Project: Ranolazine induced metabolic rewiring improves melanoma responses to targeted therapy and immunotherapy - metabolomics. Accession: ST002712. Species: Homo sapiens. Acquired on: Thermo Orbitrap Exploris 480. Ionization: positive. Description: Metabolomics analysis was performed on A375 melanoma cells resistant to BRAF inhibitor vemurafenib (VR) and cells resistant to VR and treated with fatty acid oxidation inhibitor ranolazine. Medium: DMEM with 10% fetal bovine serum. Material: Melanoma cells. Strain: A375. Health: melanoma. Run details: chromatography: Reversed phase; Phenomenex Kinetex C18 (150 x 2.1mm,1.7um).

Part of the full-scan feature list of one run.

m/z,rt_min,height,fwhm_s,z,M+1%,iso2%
486.658,0.66,5.5e5,1,-,-,-
298.818,0.66,5.4e5,2,-,-,-
472.694,0.66,5.4e5,1,-,-,-
356.777,0.66,5.3e5,2,-,-,-
332.751,0.66,5.1e5,1,-,-,-
690.552,0.66,5.1e5,1,-,-,-
506.626,0.66,4.8e5,1,-,-,-
630.596,0.66,4.8e5,1,-,-,-
504.629,0.66,4.7e5,1,-,-,-
576.631,0.66,4.6e5,1,-,-,-
274.792,0.66,4.5e5,1,-,-,-
328.756,0.66,4.3e5,1,-,-,-
436.735,0.66,4.3e5,2,-,-,-
386.715,0.66,4.2e5,1,-,-,-
688.555,0.66,4.1e5,1,-,-,-
436.688,0.66,4.1e5,1,-,-,-
692.549,0.66,3.9e5,1,-,-,-
474.691,0.66,3.9e5,1,-,-,-
240.860,0.66,3.9e5,1,-,-,-
169.058,0.66,3.8e5,2,-,-,-
530.653,0.66,3.8e5,1,-,-,-
432.741,0.66,3.7e5,2,-,-,-
412.739,0.66,3.6e5,2,-,-,-
470.697,0.66,3.6e5,1,-,-,-
284.841,0.66,3.6e5,3,-,-,-
460.714,0.66,3.4e5,2,-,-,-
392.706,0.66,3.1e5,1,-,-,-
518.673,0.66,3.1e5,1,-,-,-
214.836,0.66,3.0e5,1,-,-,-
570.641,0.66,3.0e5,1,-,-,-
532.650,0.66,3.0e5,1,-,-,-
590.609,0.66,2.8e5,1,-,-,-
142.901,0.66,2.7e5,2,-,-,-
416.733,0.66,2.5e5,1,-,-,-
588.612,0.66,2.4e5,1,-,-,-
634.590,0.66,2.4e5,2,-,-,-
598.661,0.66,2.0e5,1,-,-,-
658.617,0.66,1.9e5,2,-,-,-
182.902,0.66,1.5e5,5,-,-,-
534.647,0.66,1.3e5,2,-,-,-
476.689,0.66,1.2e5,1,-,-,-
260.862,0.66,9.9e5,2,-,-,-
147.076,0.66,9.4e5,1,-,-,-
434.738,0.66,5.5e5,2,-,-,-
158.922,0.66,5.4e5,6,-,-,-
316.824,0.66,5.3e5,2,-,-,-
169.986,0.66,4.7e5,2,-,-,-
143.988,0.66,3.5e5,2,-,-,-
191.040,0.66,3.0e5,2,-,-,-
326.014,0.66,2.9e5,2,-,-,-
274.839,0.66,2.7e5,2,-,-,-
480.747,0.66,2.4e5,4,-,-,-
578.676,0.66,2.0e5,4,-,-,-
124.938,0.66,1.7e5,5,-,-,-
462.759,0.66,1.6e5,4,-,-,-
347.996,0.66,1.5e5,2,-,-,-
440.777,0.66,1.1e5,4,-,-,-
542.700,0.66,8.4e4,1,-,-,-
120.066,0.66,9.7e5,1,-,-,-
271.965,0.66,9.3e5,2,-,-,-
311.983,0.66,9.1e5,1,-,-,-
130.050,0.66,8.7e5,1,-,-,-
333.965,0.66,7.6e5,1,-,-,-
170.042,0.66,5.8e5,2,-,-,-
249.983,0.66,4.7e5,1,-,-,-
329.924,0.66,4.4e5,1,-,-,-
290.001,0.66,4.3e5,1,-,-,-
164.029,0.66,4.2e5,2,-,-,-
391.924,0.66,3.7e5,1,-,-,-
102.055,0.66,3.7e5,6,-,-,-
273.962,0.66,3.5e5,1,-,-,-
431.942,0.66,3.2e5,1,-,-,-
331.921,0.66,2.7e5,1,-,-,-
205.068,0.66,2.6e5,2,-,-,-
84.044,0.66,2.6e5,2,-,-,-
453.924,0.66,2.5e5,1,-,-,-
389.879,0.66,2.3e5,1,-,-,-
387.882,0.66,2.2e5,1,-,-,-
210.134,0.66,2.1e5,1,-,-,-
178.009,0.66,1.7e5,2,-,-,-
207.998,0.66,1.4e5,1,-,-,-
511.883,0.66,1.3e5,1,-,-,-
287.939,0.66,1.2e5,1,-,-,-
251.980,0.66,1.2e5,1,-,-,-
216.063,0.66,1.2e5,6,-,-,-
498.736,0.66,1.1e5,1,-,-,-
283.988,0.66,1.1e5,1,-,-,-
654.623,0.66,1.0e5,2,-,-,-
313.966,0.66,1.0e5,1,-,-,-
531.820,0.66,9.6e4,1,-,-,-
216.014,0.67,5.0e5,2,-,-,-
237.996,0.67,4.4e5,1,-,-,-
409.960,0.67,1.8e5,1,-,-,-
114.066,0.67,1.6e5,1,-,-,-
229.980,0.67,1.5e5,1,-,-,-
375.966,0.67,1.3e5,3,-,-,-
299.258,0.67,1.2e5,2,-,-,-
451.879,0.67,1.0e5,1,-,-,-
397.948,0.67,9.7e4,1,-,-,-
306.871,0.67,9.6e4,4,-,-,-
187.000,0.67,9.2e4,1,-,-,-
297.082,0.67,8.4e5,2,-,-,-
154.059,0.67,5.6e5,1,-,-,-
133.074,0.67,3.9e5,1,-,-,-
84.081,0.67,1.9e5,2,-,-,-
298.081,0.67,1.7e5,3,-,-,-
244.896,0.67,1.4e5,2,-,-,-
578.724,0.67,1.4e5,2,-,-,-
580.721,0.67,1.3e5,5,-,-,-
522.762,0.67,1.1e5,4,-,-,-
242.642,0.67,1.1e5,1,-,-,-
418.777,0.67,1.1e5,1,-,-,-
323.011,0.67,1.1e5,5,-,-,-
114.073,0.67,7.8e4,1,-,-,-
146.118,0.68,9.6e5,1,-,-,-
664.117,0.68,6.1e5,1,-,-,-
332.095,0.68,4.4e5,1,-,-,-
686.099,0.68,4.0e5,1,-,-,-
80.050,0.68,3.9e5,1,-,-,-
87.081,0.68,2.5e5,2,-,-,-
354.077,0.68,2.4e5,1,-,-,-
708.081,0.68,2.0e5,1,-,-,-
299.062,0.68,1.9e5,3,-,-,-
100.989,0.68,1.1e5,2,-,-,-
117.074,0.68,5.6e5,1,-,-,-
102.128,0.69,9.4e5,1,-,-,-
176.055,0.69,8.9e5,1,-,-,-
134.027,0.69,8.5e5,1,-,-,-
241.155,0.69,6.4e5,1,-,-,-
307.083,0.69,6.0e5,1,-,-,-
160.133,0.69,4.9e5,2,-,-,-
348.070,0.69,4.8e5,1,-,-,-
158.154,0.69,2.4e5,1,-,-,-
547.913,0.69,1.8e5,1,-,-,-
141.066,0.69,1.3e5,10,-,-,-
113.116,0.69,9.9e5,1,-,-,-
165.055,0.69,9.5e5,1,-,-,-
236.998,0.69,9.3e5,1,-,-,-
346.047,0.69,8.8e5,1,-,-,-
327.080,0.69,8.6e5,1,-,-,-
178.993,0.69,8.2e5,1,-,-,-
489.954,0.69,7.0e5,1,-,-,-
366.041,0.69,6.9e5,1,-,-,-
322.077,0.69,6.6e5,1,-,-,-
368.029,0.69,6.2e5,1,-,-,-
166.085,0.69,5.3e5,1,-,-,-
433.992,0.69,5.0e5,1,-,-,-
212.053,0.69,5.0e5,1,-,-,-
551.955,0.69,4.8e5,1,-,-,-
194.118,0.69,4.4e5,1,-,-,-
390.011,0.69,4.4e5,1,-,-,-
591.973,0.69,4.3e5,1,-,-,-
491.951,0.69,4.2e5,1,-,-,-
226.045,0.69,3.8e5,1,-,-,-
360.047,0.69,3.7e5,1,-,-,-
613.955,0.69,3.6e5,1,-,-,-
234.025,0.69,3.3e5,3,-,-,-
200.975,0.69,3.2e5,1,-,-,-
553.951,0.69,3.0e5,1,-,-,-
152.070,0.69,2.9e5,1,-,-,-
515.978,0.69,2.7e5,1,-,-,-
82.537,0.69,2.6e5,2,-,-,-
609.913,0.69,2.6e5,2,-,-,-
134.045,0.69,2.3e5,7,-,-,-
258.933,0.69,2.2e5,1,-,-,-
607.869,0.69,2.2e5,1,-,-,-
156.077,0.69,2.2e5,2,-,-,-
611.910,0.69,2.0e5,1,-,-,-
187.108,0.69,2.0e5,2,-,-,-
130.086,0.69,2.0e5,1,-,-,-
549.910,0.69,1.8e5,1,-,-,-
95.086,0.69,1.8e5,7,-,-,-
671.914,0.69,1.7e5,1,-,-,-
203.081,0.69,1.7e5,4,-,-,-
164.927,0.69,1.6e5,3,-,-,-
192.987,0.69,1.2e5,4,-,-,-
667.872,0.69,1.2e5,1,-,-,-
171.076,0.69,1.1e5,74,-,-,-
104.071,0.69,8.9e4,17,-,-,-
232.154,0.70,5.9e5,1,-,-,-
90.977,0.70,4.5e5,2,-,-,-
218.920,0.70,3.1e5,2,-,-,-
231.084,0.70,1.7e5,3,-,-,-
232.917,0.70,1.2e5,1,-,-,-
94.045,0.70,1.1e5,2,-,-,-
208.131,0.70,9.9e4,2,-,-,-
106.050,0.70,9.7e4,3,-,-,-
144.952,0.70,6.8e4,4,-,-,-
261.131,0.70,4.3e5,3,-,-,-
441.189,0.70,2.9e5,3,-,-,-
268.894,0.70,2.7e5,2,-,-,-
322.811,0.70,2.7e5,2,-,-,-
266.850,0.70,2.3e5,2,-,-,-
264.853,0.70,2.0e5,2,-,-,-
228.037,0.70,1.2e5,2,-,-,-
542.700,0.70,7.4e4,1,-,-,-
396.765,0.71,8.5e5,2,-,-,-
374.735,0.71,8.4e5,2,-,-,-
458.717,0.71,6.9e5,2,-,-,-
432.694,0.71,6.9e5,2,-,-,-
430.697,0.71,6.9e5,2,-,-,-
400.806,0.71,6.5e5,2,-,-,-
454.723,0.71,6.0e5,2,-,-,-
344.845,0.71,5.2e5,2,-,-,-
400.759,0.71,5.1e5,2,-,-,-
488.655,0.71,4.7e5,2,-,-,-
318.774,0.71,4.3e5,1,-,-,-
460.762,0.71,4.2e5,2,-,-,-
572.638,0.71,3.8e5,1,-,-,-
402.803,0.71,3.8e5,2,-,-,-
428.700,0.71,3.8e5,1,-,-,-
518.720,0.71,3.6e5,2,-,-,-
200.907,0.71,3.3e5,3,-,-,-
302.829,0.71,3.0e5,2,-,-,-
436.783,0.71,2.9e5,2,-,-,-
472.694,0.71,2.7e5,2,-,-,-
358.821,0.71,2.5e5,5,-,-,-
378.824,0.71,2.4e5,2,-,-,-
462.806,0.71,2.3e5,3,-,-,-
518.673,0.71,2.0e5,1,-,-,-
530.653,0.71,1.9e5,1,-,-,-
422.788,0.71,1.7e5,5,-,-,-
273.962,0.71,1.7e5,1,-,-,-
494.647,0.71,1.3e5,1,-,-,-
402.756,0.71,1.2e5,1,-,-,-
440.725,0.71,1.2e5,1,-,-,-
360.819,0.71,1.0e5,4,-,-,-
628.599,0.71,1.0e5,1,-,-,-
270.891,0.71,9.9e4,2,-,-,-
600.659,0.71,9.9e4,1,-,-,-
660.662,0.71,9.8e4,1,-,-,-
246.868,0.71,9.1e4,1,-,-,-
636.682,0.71,8.8e4,1,-,-,-
514.679,0.71,5.9e5,2,-,-,-
458.765,0.71,3.3e5,2,-,-,-
438.780,0.71,3.0e5,2,-,-,-
494.742,0.71,1.9e5,4,-,-,-
486.658,0.71,1.8e5,1,-,-,-
391.924,0.71,1.8e5,1,-,-,-
540.702,0.71,1.7e5,5,-,-,-
538.706,0.71,1.7e5,2,-,-,-
596.664,0.71,1.4e5,1,-,-,-
578.724,0.71,1.4e5,2,-,-,-
212.839,0.71,1.2e5,1,-,-,-
498.735,0.71,1.1e5,1,-,-,-
542.747,0.71,9.6e4,1,-,-,-
392.754,0.71,9.2e4,1,-,-,-
484.741,0.71,9.0e4,1,-,-,-
600.706,0.71,8.1e4,1,-,-,-
602.703,0.71,7.4e4,1,-,-,-
484.788,0.71,6.5e4,2,-,-,-
511.883,0.71,6.2e4,2,-,-,-
300.863,0.71,1.9e5,2,-,-,-
336.840,0.71,1.9e5,5,-,-,-
638.679,0.71,1.3e5,4,-,-,-
453.924,0.71,1.1e5,2,-,-,-
202.904,0.71,9.5e4,2,-,-,-
133.074,0.71,8.4e4,2,-,-,-
418.777,0.71,7.8e4,2,-,-,-
558.739,0.71,7.8e4,2,-,-,-
556.742,0.71,7.6e4,2,-,-,-
478.780,0.71,6.0e4,1,-,-,-
322.863,0.72,4.3e5,3,-,-,-
520.765,0.72,1.8e5,2,-,-,-
380.821,0.72,1.5e5,4,-,-,-
230.964,0.72,1.2e5,5,-,-,-
662.706,0.72,8.4e4,1,-,-,-
404.848,0.72,6.1e5,3,-,-,-
218.139,0.72,5.3e5,1,-,-,-
132.066,0.72,2.7e5,72,-,-,-
180.096,0.72,2.2e5,83,-,-,-
498.783,0.72,1.6e5,5,-,-,-
524.807,0.72,1.3e5,2,-,-,-
440.824,0.72,1.2e5,4,-,-,-
500.780,0.72,9.4e4,2,-,-,-
464.803,0.72,9.3e4,2,-,-,-
582.765,0.72,9.1e4,1,-,-,-
560.783,0.72,8.7e4,2,-,-,-
420.822,0.72,8.0e4,2,-,-,-
86.060,0.72,6.9e4,29,-,-,-
278.881,0.73,4.4e5,3,-,-,-
502.825,0.73,2.8e5,2,-,-,-
255.232,0.73,2.7e5,76,-,-,-
244.896,0.73,1.7e5,2,-,-,-
398.840,0.73,1.7e5,3,-,-,-
622.784,0.73,1.4e5,2,-,-,-
236.998,0.73,1.1e5,1,-,-,-
264.911,0.73,7.3e4,1,-,-,-
240.925,0.73,6.8e5,5,-,-,-
228.232,0.73,4.4e5,81,-,-,-
480.843,0.73,2.3e5,2,-,-,-
360.884,0.73,2.2e5,2,-,-,-
600.802,0.73,1.4e5,1,-,-,-
157.013,0.73,1.3e5,79,-,-,-
409.960,0.73,1.3e5,2,-,-,-
172.170,0.73,1.1e5,81,-,-,-
593.158,0.73,8.8e4,14,-,-,-
519.139,0.73,8.3e4,63,-,-,-
284.266,0.73,7.4e4,13,-,-,-
84.044,0.74,3.2e5,65,-,-,-
332.562,0.74,2.0e5,2,2,22,-
304.032,0.74,1.4e5,4,-,-,-
569.991,0.74,1.0e5,2,-,-,-
353.984,0.74,7.4e4,2,-,-,-
164.084,0.74,6.8e4,76,-,-,-
217.034,0.74,6.7e4,77,-,-,-
594.158,0.74,6.3e4,11,-,-,-
689.950,0.74,4.7e4,1,-,-,-
171.085,0.74,4.2e4,1,-,-,-
450.032,0.74,5.3e5,3,1,10,-
126.022,0.74,2.0e5,3,-,-,-
208.982,0.74,1.9e5,10,-,-,-
458.861,0.74,1.3e5,3,-,-,-
332.078,0.74,5.4e4,2,-,-,-
309.089,0.75,1.7e5,2,-,-,-
518.296,0.75,1.7e5,2,-,-,-
346.047,0.75,1.6e5,2,-,-,-
291.907,0.75,1.5e5,3,-,-,-
268.104,0.75,1.0e5,1,-,-,-
333.570,0.75,6.9e4,2,-,-,-
101.079,0.75,4.6e4,3,-,-,-
173.021,0.75,4.6e4,1,-,-,-
70.065,0.75,4.2e4,1,-,-,-
212.043,0.75,9.6e5,3,1,5,-
178.099,0.75,6.6e5,81,-,-,-
100.989,0.75,2.2e5,3,-,-,-
171.005,0.75,8.0e4,2,-,-,-
348.070,0.75,6.1e4,2,-,-,-
171.101,0.75,5.2e4,3,-,-,-
416.873,0.75,4.8e4,1,-,-,-
113.000,0.75,4.7e4,2,-,-,-
274.092,0.75,4.4e4,2,-,-,-
428.037,0.75,4.4e5,8,1,17,-
187.000,0.75,3.6e5,4,-,-,-
140.011,0.75,3.5e5,3,-,-,-
322.993,0.75,2.9e5,8,-,-,-
144.982,0.75,2.7e5,3,-,-,-
113.116,0.75,2.0e5,2,-,-,-
405.009,0.75,1.6e5,4,-,-,-
338.902,0.75,1.4e5,2,-,-,-
157.026,0.75,1.2e5,4,-,-,-
615.175,0.75,1.1e5,1,-,-,-
520.312,0.75,1.1e5,2,-,-,-
145.026,0.75,1.0e5,3,-,-,-
275.935,0.75,9.4e4,3,-,-,-
548.009,0.75,8.6e4,2,-,-,-
374.043,0.75,8.3e4,1,-,-,-
637.157,0.75,7.5e4,1,-,-,-
241.155,0.75,7.1e4,3,-,-,-
459.988,0.75,6.7e4,1,-,-,-
77.023,0.75,5.9e4,1,-,-,-
272.862,0.75,5.6e4,4,-,-,-
370.839,0.75,5.5e4,3,-,-,-
152.071,0.75,5.2e4,8,-,-,-
331.071,0.75,5.1e4,2,-,-,-
659.139,0.75,4.2e4,1,-,-,-
336.086,0.75,4.2e4,1,-,-,-
284.295,0.76,3.2e5,83,-,-,-
195.123,0.76,2.0e5,5,-,-,-
338.065,0.76,1.9e5,2,-,-,-
270.279,0.76,1.9e5,81,-,-,-
146.980,0.76,1.5e5,3,-,-,-
310.113,0.76,1.0e5,3,-,-,-
116.995,0.76,8.5e4,3,-,-,-
348.857,0.76,6.6e4,2,-,-,-
233.059,0.76,6.5e4,2,-,-,-
403.250,0.76,6.3e4,52,-,-,-
436.879,0.76,6.2e4,2,-,-,-
168.990,0.76,6.0e4,4,-,-,-
157.085,0.76,5.8e4,4,-,-,-
267.232,0.76,5.7e4,74,-,-,-
609.093,0.76,5.6e4,1,-,-,-
645.986,0.76,4.9e4,1,-,-,-
706.066,0.76,4.8e4,1,-,-,-
225.149,0.76,4.3e4,4,-,-,-
194.118,0.76,4.2e4,2,-,-,-
97.040,0.76,4.1e4,2,-,-,-
271.075,0.76,4.0e4,1,-,-,-
166.053,0.76,9.5e5,1,-,-,-
218.139,0.76,7.9e5,2,1,11,-
100.076,0.76,5.3e5,81,-,-,-
143.082,0.76,5.3e5,80,1,7,-
165.055,0.76,4.1e5,2,-,-,-
123.055,0.76,3.2e5,4,-,-,-
180.069,0.76,1.6e5,1,-,-,-
239.149,0.76,1.5e5,5,-,-,-
136.076,0.76,1.3e5,4,-,-,-
534.327,0.76,1.2e5,2,-,-,-
88.039,0.76,9.8e4,63,-,-,-
354.097,0.76,8.3e4,2,-,-,-
210.017,0.76,5.7e4,2,-,-,-
120.011,0.76,5.7e4,1,-,-,-
268.264,0.76,5.6e4,38,-,-,-
150.058,0.76,4.8e4,1,-,-,-
217.191,0.76,4.7e4,9,-,-,-
176.055,0.77,9.7e5,3,1,7,-
448.291,0.77,4.9e5,4,1,22,-
215.016,0.77,4.7e5,3,-,-,-
198.037,0.77,4.0e5,3,-,-,-
305.098,0.77,2.9e5,3,-,-,-
